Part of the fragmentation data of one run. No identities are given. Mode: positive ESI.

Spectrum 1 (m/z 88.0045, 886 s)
#m/z	intensity
88.003	61
86.006	100
85.023	63
77.998	55

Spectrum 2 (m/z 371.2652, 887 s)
#m/z	intensity
371.267	100
362.946	8
362.259	16
354.209	9
347.035	9
344.317	12
324.012	10
322.242	8
288.860	9
265.264	8
264.266	9
258.039	10
233.113	9
216.979	13
198.966	17
192.965	9
184.075	9
180.958	13
179.036	12
164.940	8
162.945	28
160.883	8
143.096	12
136.932	8
135.127	9
121.094	8
104.105	10
79.052	8

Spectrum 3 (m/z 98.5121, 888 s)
#m/z	intensity
97.010	34
96.009	95
89.002	4
88.023	8
88.005	17
87.004	100
86.010	4
78.999	4
77.999	18

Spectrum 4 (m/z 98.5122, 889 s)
#m/z	intensity
97.009	12
96.009	86
88.004	11
87.004	100
82.996	5
77.999	20

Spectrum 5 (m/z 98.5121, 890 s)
#m/z	intensity
97.009	9
96.009	82
88.005	4
87.004	100
86.007	3
77.999	14

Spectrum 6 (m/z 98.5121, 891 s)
#m/z	intensity
97.010	4
96.009	67
95.012	4
87.004	100
77.999	12

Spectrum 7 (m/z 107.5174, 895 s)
#m/z	intensity
104.035	9
104.017	8
98.016	14
96.009	17
95.084	5
95.011	40
93.963	3
90.903	5
89.939	8
88.933	17
88.907	4
87.992	3
87.028	4
87.004	32
86.026	7
86.006	100
85.007	5
77.999	7
76.999	4
75.010	5

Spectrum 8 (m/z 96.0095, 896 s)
#m/z	intensity
96.010	36
87.005	14
86.006	100
76.999	54
76.935	16

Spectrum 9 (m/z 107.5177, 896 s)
#m/z	intensity
103.879	4
102.026	7
99.951	6
98.010	4
97.029	7
96.951	5
96.011	43
95.032	13
95.011	81
93.020	35
90.906	8
89.938	4
88.955	12
88.932	58
87.004	21
86.006	100
84.019	8
79.001	8
77.997	8
77.001	14

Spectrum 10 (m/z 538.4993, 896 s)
#m/z	intensity
521.730	24
516.504	38
507.996	25
507.496	100
498.490	92
489.825	23
471.852	19
469.788	20
461.756	19
460.178	18
446.792	20
442.486	22
442.410	19
419.713	21
408.866	19
382.800	22
375.858	17
373.775	18
361.228	17
342.919	21
321.926	21
320.829	29
291.956	18
290.916	23
266.914	21
247.934	26
246.861	19
95.011	30

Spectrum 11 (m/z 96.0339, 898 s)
#m/z	intensity
90.947	6
87.004	100
82.996	3
81.938	8
77.998	22

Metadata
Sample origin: Homo sapiens
Mass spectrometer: maXis 4G
Study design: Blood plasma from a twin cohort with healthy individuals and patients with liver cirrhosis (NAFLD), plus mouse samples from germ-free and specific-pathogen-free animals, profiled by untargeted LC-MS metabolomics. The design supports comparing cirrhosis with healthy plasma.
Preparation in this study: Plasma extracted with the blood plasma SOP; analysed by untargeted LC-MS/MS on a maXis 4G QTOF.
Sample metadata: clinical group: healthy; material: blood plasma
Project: Nobel twin study blood plasma
Accession: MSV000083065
